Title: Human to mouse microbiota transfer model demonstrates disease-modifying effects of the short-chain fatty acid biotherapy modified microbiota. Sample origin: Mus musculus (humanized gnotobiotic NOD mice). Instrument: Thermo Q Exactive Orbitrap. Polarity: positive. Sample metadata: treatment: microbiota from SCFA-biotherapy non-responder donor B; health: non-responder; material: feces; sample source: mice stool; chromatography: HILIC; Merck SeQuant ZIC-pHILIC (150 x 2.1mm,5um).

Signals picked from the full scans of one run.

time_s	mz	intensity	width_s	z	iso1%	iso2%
459	364.188	1.2e6	6	-	-	-
459	426.176	1.1e6	8	-	-	-
459	400.245	1.1e6	45	-	-	-
459	326.208	1.1e6	14	-	-	-
459	307.167	1.1e6	6	-	-	-
459	354.119	1.0e6	13	-	-	-
459	467.205	9.9e5	11	-	-	-
460	283.166	5.3e6	6	-	-	-
460	281.150	4.2e6	16	-	-	-
460	310.091	4.1e6	10	-	-	-
460	325.138	4.0e6	34	1	22	-
460	252.124	4.0e6	14	-	-	-
460	127.050	3.3e6	8	-	-	-
460	541.267	3.2e6	5	-	-	-
460	323.160	3.1e6	7	-	-	-
460	255.134	3.1e6	23	-	-	-
460	437.251	3.0e6	5	-	-	-
460	304.188	2.9e6	8	-	-	-
460	300.193	2.8e6	7	-	-	-
460	210.113	2.8e6	8	-	-	-
460	329.114	2.7e6	9	-	-	-
460	466.292	2.5e6	5	-	-	-
460	220.098	2.4e6	6	-	-	-
460	434.258	2.3e6	5	-	-	-
460	308.112	2.2e6	31	-	-	-
460	396.129	2.0e6	9	-	-	-
460	484.303	2.0e6	5	-	-	-
460	556.298	1.9e6	10	-	-	-
460	355.187	1.9e6	12	-	-	-
460	273.123	1.8e6	12	-	-	-
460	333.144	1.8e6	6	-	-	-
460	381.166	1.8e6	11	-	-	-
460	118.087	1.8e6	9	-	-	-
460	224.129	1.8e6	7	-	-	-
460	443.162	1.7e6	4	-	-	-
460	264.123	1.7e6	14	-	-	-
460	209.093	1.7e6	8	-	-	-
460	305.150	1.5e6	18	-	-	-
460	388.160	1.5e6	64	-	-	-
460	365.171	1.5e6	14	-	-	-
460	336.192	1.5e6	9	-	-	-
460	266.139	1.4e6	12	-	-	-
460	276.123	1.4e6	27	-	-	-
460	423.224	1.4e6	7	-	-	-
460	394.150	1.3e6	13	-	-	-
460	347.161	1.3e6	6	-	-	-
460	364.224	1.3e6	14	-	-	-
460	198.113	1.3e6	15	-	-	-
460	330.204	1.2e6	9	-	-	-
460	192.103	1.2e6	5	-	-	-
460	431.216	1.2e6	7	-	-	-
460	298.143	1.2e6	14	-	-	-
460	397.162	1.1e6	7	-	-	-
460	228.135	1.1e6	12	-	-	-
460	309.180	1.0e6	10	-	-	-
460	222.113	1.0e6	7	-	-	-
460	360.275	9.9e5	15	-	-	-
461	225.124	5.2e6	9	-	-	-
461	327.154	3.2e6	9	-	-	-
461	366.130	2.4e6	8	-	-	-
461	341.171	2.3e6	34	-	-	-
461	274.177	2.2e6	10	-	-	-
461	353.172	2.1e6	44	-	-	-
461	549.293	2.0e6	9	-	-	-
461	292.118	1.9e6	12	-	-	-
461	320.113	1.6e6	9	-	-	-
461	352.188	1.6e6	10	-	-	-
461	278.102	1.6e6	61	-	-	-
461	283.129	1.4e6	27	-	-	-
461	248.104	1.4e6	6	-	-	-
461	320.163	1.2e6	9	-	-	-
461	132.102	1.1e6	11	-	-	-
461	178.087	1.1e6	16	-	-	-
462	248.093	3.7e6	10	-	-	-
462	193.123	3.4e6	5	-	-	-
462	335.162	2.5e6	11	-	-	-
462	197.093	2.1e6	17	-	-	-
462	356.133	1.8e6	59	-	-	-
462	322.128	1.7e6	33	-	-	-
462	385.161	1.3e6	11	-	-	-
462	196.061	1.1e6	18	-	-	-
462	281.115	1.1e6	8	-	-	-
463	269.066	5.3e6	5	-	-	-
463	367.150	4.2e6	13	-	-	-
463	258.135	3.6e6	13	-	-	-
463	283.108	3.0e6	10	-	-	-
463	284.126	2.2e6	15	-	-	-
463	263.103	2.1e6	9	-	-	-
463	230.139	2.1e6	21	-	-	-
463	186.113	1.6e6	31	-	-	-
463	222.077	1.6e6	19	-	-	-
463	258.124	1.4e6	8	-	-	-
463	327.107	1.3e6	14	-	-	-
464	658.198	3.4e6	15	1	31	-
464	216.124	2.3e6	26	-	-	-
464	358.149	1.8e6	42	-	-	-
464	415.128	1.8e6	7	-	-	-
464	264.109	1.7e6	12	-	-	-
464	339.107	1.7e6	11	-	-	-
464	355.263	1.6e6	22	-	-	-
464	294.147	1.5e6	15	-	-	-
464	153.066	1.3e6	7	-	-	-
464	332.280	1.2e6	12	-	-	-
464	437.193	1.1e6	24	-	-	-
464	366.213	9.9e5	8	-	-	-
464	308.173	5.0e6	11	-	-	-
464	373.274	3.1e6	12	1	22	-
464	142.098	2.8e6	8	-	-	-
464	368.133	2.1e6	24	-	-	-
464	331.151	1.7e6	19	-	-	-
464	442.196	1.3e6	5	-	-	-
464	220.109	1.1e6	32	-	-	-
464	295.080	1.1e6	11	-	-	-
465	174.149	2.8e6	13	-	-	-
465	248.150	2.7e6	22	-	-	-
465	162.077	2.1e6	16	-	-	-
465	98.060	2.1e6	9	-	-	-
465	260.259	1.3e6	12	-	-	-
465	312.160	1.1e6	19	-	-	-
465	179.071	1.1e6	19	-	-	-
466	266.103	3.2e6	45	-	-	-
466	152.071	3.1e6	12	-	-	-
466	345.112	1.8e6	17	-	-	-
466	412.161	1.5e6	43	-	-	-
466	365.145	1.2e6	24	-	-	-
466	395.160	1.1e6	6	-	-	-
466	385.213	1.0e6	11	-	-	-
467	311.161	4.0e6	20	-	-	-
467	290.102	1.9e6	31	-	-	-
467	195.066	1.2e6	11	-	-	-
467	376.159	9.9e5	8	-	-	-
468	255.087	1.8e6	20	-	-	-
468	267.098	1.1e6	43	-	-	-
468	282.119	1.0e6	6	-	-	-
469	140.082	3.5e6	13	-	-	-
469	338.123	2.0e6	30	-	-	-
469	628.187	1.9e6	27	-	-	-
469	234.088	1.8e6	14	-	-	-
469	406.172	1.6e6	16	-	-	-
469	368.148	1.4e6	9	-	-	-
469	149.071	1.2e6	8	-	-	-
469	214.119	1.2e6	27	-	-	-
469	147.077	1.1e6	22	-	-	-
470	272.126	1.1e6	23	-	-	-
470	214.091	1.0e6	22	-	-	-
471	298.128	3.0e6	45	-	-	-
471	239.103	2.6e6	15	-	-	-
471	207.066	1.3e6	30	-	-	-
472	294.133	3.1e6	18	-	-	-
472	340.199	1.5e6	22	-	-	-
472	435.177	1.4e6	52	-	-	-
473	206.093	4.1e6	12	-	-	-
473	198.088	3.9e6	15	-	-	-
473	316.190	3.2e6	13	-	-	-
473	333.157	2.0e6	15	-	-	-
473	351.018	1.4e6	25	-	-	-
473	180.102	1.1e6	22	-	-	-
473	411.179	1.1e6	15	-	-	-
474	302.123	4.1e6	17	-	-	-
474	260.092	2.3e6	20	-	-	-
474	324.108	1.8e6	20	-	-	-
474	315.155	1.8e6	59	-	-	-
474	261.145	1.2e6	51	-	-	-
474	354.155	1.0e6	15	-	-	-
474	263.114	1.0e6	13	-	-	-
474	346.150	2.2e6	18	-	-	-
474	190.087	1.4e6	15	-	-	-
474	556.157	1.3e6	22	-	-	-
475	235.060	1.9e6	18	-	-	-
475	173.093	1.6e6	15	-	-	-
475	195.077	1.5e6	15	-	-	-
475	210.088	1.4e6	15	-	-	-
475	301.087	1.4e6	21	-	-	-
475	237.098	1.1e6	16	-	-	-
475	263.078	1.1e6	13	-	-	-
475	234.044	1.0e6	10	-	-	-
476	227.092	1.5e6	22	-	-	-
476	227.128	1.1e6	15	-	-	-
477	293.064	4.5e6	17	1	18	-
477	335.136	3.6e6	15	-	-	-
477	289.093	3.6e6	91	-	-	-
477	120.056	2.3e6	12	-	-	-
477	194.118	2.0e6	27	-	-	-
477	166.087	1.7e6	23	-	-	-
477	355.150	1.6e6	21	-	-	-
477	223.061	1.5e6	15	-	-	-
477	374.144	1.4e6	27	-	-	-
477	140.071	1.4e6	50	-	-	-
478	288.144	5.3e6	32	-	-	-
478	134.082	2.3e6	11	-	-	-
478	238.144	2.1e6	15	-	-	-
478	254.123	1.7e6	22	-	-	-
478	205.098	1.2e6	17	-	-	-
478	285.096	1.2e6	39	-	-	-
479	397.234	2.0e6	19	-	-	-
479	121.065	1.9e6	32	-	-	-
479	245.102	1.9e6	28	-	-	-
479	471.091	1.3e6	15	-	-	-
479	282.109	1.1e6	23	-	-	-
480	276.108	5.2e6	28	-	-	-
480	236.103	4.2e6	23	-	-	-
480	224.059	3.6e6	20	-	-	-
480	240.087	3.0e6	51	-	-	-
480	318.098	2.2e6	18	-	-	-
480	228.107	1.9e6	52	-	-	-
480	369.177	1.2e6	17	-	-	-
480	621.250	1.1e6	15	-	-	-
481	290.172	3.3e6	32	-	-	-
481	111.044	2.5e6	21	-	-	-
481	215.051	1.8e6	15	-	-	-
481	217.071	1.5e6	48	-	-	-
481	435.272	1.2e6	22	-	-	-
481	211.119	1.1e6	15	-	-	-
481	484.123	1.0e6	10	-	-	-
481	360.214	9.8e5	39	-	-	-
482	331.198	3.0e6	37	1	22	-
482	192.033	1.4e6	10	-	-	-
482	432.151	1.2e6	33	-	-	-
482	311.074	1.0e6	24	-	-	-
483	380.182	1.7e6	18	-	-	-
483	169.076	1.7e6	16	-	-	-
483	395.202	1.3e6	71	-	-	-
483	394.198	1.1e6	41	-	-	-
483	183.077	1.1e6	21	-	-	-
483	264.099	1.0e6	12	-	-	-
483	233.103	2.2e6	25	-	-	-
483	164.108	1.4e6	10	-	-	-
483	405.106	1.4e6	14	-	-	-
483	468.186	1.3e6	7	-	-	-
484	223.108	3.3e6	30	-	-	-
484	268.104	2.5e6	13	-	-	-
484	190.127	2.3e6	50	-	-	-
484	236.129	1.4e6	26	-	-	-
484	492.797	1.1e6	9	-	-	-
484	335.023	1.0e6	34	-	-	-
485	228.124	3.1e6	35	-	-	-
485	128.050	2.9e6	15	-	-	-
485	320.183	1.9e6	37	-	-	-
485	349.140	1.5e6	36	-	-	-
486	265.119	2.4e6	74	-	-	-
486	318.156	2.1e6	23	-	-	-
486	132.045	1.3e6	14	-	-	-
486	247.138	1.3e6	13	-	-	-
486	192.081	1.2e6	5	-	-	-
486	118.065	1.1e6	16	-	-	-
486	190.144	1.1e6	41	-	-	-
486	433.200	1.0e6	70	-	-	-
487	617.407	2.2e6	22	-	-	-
487	286.176	1.7e6	44	-	-	-
488	377.171	4.2e6	15	-	-	-
488	221.096	3.9e6	36	-	-	-
488	259.166	3.0e6	35	-	-	-
488	418.161	2.8e6	15	-	-	-
488	150.092	2.2e6	15	-	-	-
488	213.107	2.1e6	39	-	-	-
488	257.102	1.0e6	50	-	-	-
488	227.128	1.0e6	28	-	-	-
489	158.082	4.6e6	48	-	-	-
489	228.098	4.5e6	15	-	-	-
489	232.155	1.8e6	15	-	-	-
489	306.156	1.7e6	40	-	-	-
489	217.119	1.3e6	55	-	-	-
489	396.224	1.1e6	18	-	-	-
490	155.082	4.0e6	26	-	-	-
490	228.135	3.4e6	15	-	-	-
490	269.149	1.6e6	23	-	-	-
490	369.141	1.1e6	75	-	-	-
490	361.209	1.1e6	4	-	-	-
490	202.087	1.0e6	11	-	-	-
491	226.071	4.1e6	33	-	-	-
491	239.114	4.0e6	15	-	-	-
491	216.087	3.9e6	40	-	-	-
491	377.146	3.0e6	15	-	-	-
491	168.066	2.1e6	17	-	-	-
491	407.266	1.8e6	27	-	-	-
491	467.251	1.7e6	38	-	-	-
491	220.098	1.2e6	18	-	-	-
491	637.386	1.0e6	14	-	-	-
492	313.140	4.9e6	38	-	-	-
492	342.119	1.8e6	54	-	-	-
493	280.128	2.6e6	20	-	-	-
493	264.086	1.2e6	54	-	-	-
493	313.119	4.8e6	17	-	-	-
493	398.144	3.4e6	66	1	20	-
493	260.078	1.4e6	17	-	-	-
493	346.177	1.2e6	17	-	-	-
493	415.219	1.1e6	24	-	-	-
493	701.494	1.1e6	60	-	-	-
493	377.193	1.0e6	27	-	-	-
493	305.125	1.0e6	20	-	-	-
494	241.118	3.2e6	49	-	-	-
494	387.177	1.3e6	52	-	-	-
495	113.071	4.1e6	14	-	-	-
495	254.114	1.0e6	30	-	-	-
496	441.187	2.9e6	35	-	-	-
496	301.176	1.0e6	23	-	-	-
497	224.140	3.7e6	31	-	-	-
497	375.174	1.8e6	16	-	-	-
497	278.161	1.6e6	33	-	-	-
497	133.097	1.5e6	11	-	-	-
497	322.213	9.9e5	45	-	-	-
498	264.145	1.6e6	27	-	-	-
498	278.089	1.2e6	35	-	-	-
499	380.193	1.1e6	12	-	-	-
500	322.177	2.0e6	19	-	-	-
500	263.140	1.8e6	23	-	-	-
501	352.199	3.4e6	18	1	20	-
501	218.093	1.8e6	21	-	-	-
502	376.161	4.5e6	16	-	-	-
502	300.107	2.0e6	59	-	-	-
502	374.230	1.1e6	25	-	-	-
502	240.135	1.1e6	18	-	-	-
502	157.086	1.0e6	35	-	-	-
503	128.082	4.9e6	13	-	-	-
503	284.112	3.4e6	64	-	-	-
503	200.104	3.2e6	17	-	-	-
503	222.099	1.8e6	44	-	-	-
503	373.234	1.6e6	43	-	-	-
503	408.214	1.4e6	45	-	-	-
503	294.145	1.2e6	28	-	-	-
503	144.983	1.2e6	155	-	-	-
503	383.182	1.1e6	30	-	-	-
503	226.083	3.1e6	28	-	-	-
503	313.153	2.2e6	22	-	-	-
503	237.645	1.0e6	25	-	-	-
504	341.134	1.2e6	67	-	-	-
504	302.137	1.1e6	19	-	-	-
504	201.077	1.0e6	23	-	-	-
505	317.183	2.4e6	53	-	-	-
505	433.134	2.4e6	18	-	-	-
505	331.129	1.6e6	17	-	-	-
506	336.156	4.7e6	21	-	-	-
506	280.140	1.7e6	33	-	-	-
506	294.119	1.4e6	29	-	-	-
506	505.296	1.4e6	15	-	-	-
507	401.288	1.8e6	35	-	-	-
507	357.166	1.3e6	51	-	-	-
507	298.142	1.0e6	13	-	-	-
509	238.083	2.6e6	17	-	-	-
509	337.154	1.5e6	32	-	-	-
509	598.177	1.3e6	24	-	-	-
509	268.155	1.2e6	23	-	-	-
509	319.150	1.2e6	18	-	-	-
510	360.166	4.1e6	111	1	21	-
510	351.176	1.3e6	37	-	-	-
511	131.071	1.8e6	13	-	-	-
511	166.050	1.6e6	13	-	-	-
511	474.284	1.3e6	25	-	-	-
511	367.151	1.0e6	18	-	-	-
512	184.097	4.4e6	15	-	-	-
512	258.109	4.1e6	17	-	-	-
512	310.090	3.6e6	16	-	-	-
512	292.118	2.2e6	13	-	-	-
512	256.065	1.7e6	26	-	-	-
512	358.109	1.5e6	15	-	-	-
512	305.125	1.1e6	21	-	-	-
513	289.140	2.6e6	25	-	-	-
513	152.071	2.6e6	18	-	-	-
513	334.150	1.9e6	45	-	-	-
513	308.161	1.4e6	15	-	-	-
513	290.137	1.3e6	16	-	-	-
513	233.114	1.2e6	65	-	-	-
513	250.094	3.5e6	20	-	-	-
513	329.143	2.9e6	20	-	-	-
513	323.124	1.4e6	41	-	-	-
514	154.087	1.1e6	22	-	-	-
515	320.133	2.9e6	34	-	-	-
515	315.171	1.8e6	19	-	-	-
515	239.075	1.1e6	9	-	-	-
516	194.082	5.2e6	35	-	-	-
516	289.119	1.8e6	18	-	-	-
516	231.134	1.3e6	19	-	-	-
516	118.086	1.3e6	55	-	-	-
517	373.281	3.1e6	47	-	-	-
517	268.129	2.4e6	20	-	-	-
517	173.093	1.1e6	28	-	-	-
517	141.114	1.1e6	61	-	-	-
518	264.134	5.3e6	15	-	-	-
518	170.093	2.7e6	16	-	-	-
518	217.082	2.1e6	24	-	-	-
518	129.055	1.6e6	28	-	-	-
518	243.118	1.2e6	45	-	-	-
518	191.082	1.0e6	44	-	-	-
518	429.166	9.8e5	16	-	-	-
519	324.159	2.4e6	82	-	-	-
519	153.066	1.6e6	23	-	-	-
519	327.170	1.0e6	7	-	-	-
520	347.194	2.2e6	60	-	-	-
520	501.261	2.1e6	17	3	58	-
520	338.184	1.6e6	17	-	-	-
520	251.114	1.6e6	13	-	-	-
520	202.072	1.4e6	22	-	-	-
520	335.124	1.3e6	17	-	-	-
520	381.166	1.3e6	51	-	-	-
520	397.172	1.2e6	31	-	-	-
520	241.102	1.1e6	15	-	-	-
520	238.129	1.0e6	25	-	-	-
520	247.110	1.0e6	16	-	-	-
520	283.165	9.9e5	19	-	-	-
521	158.093	3.2e6	14	-	-	-
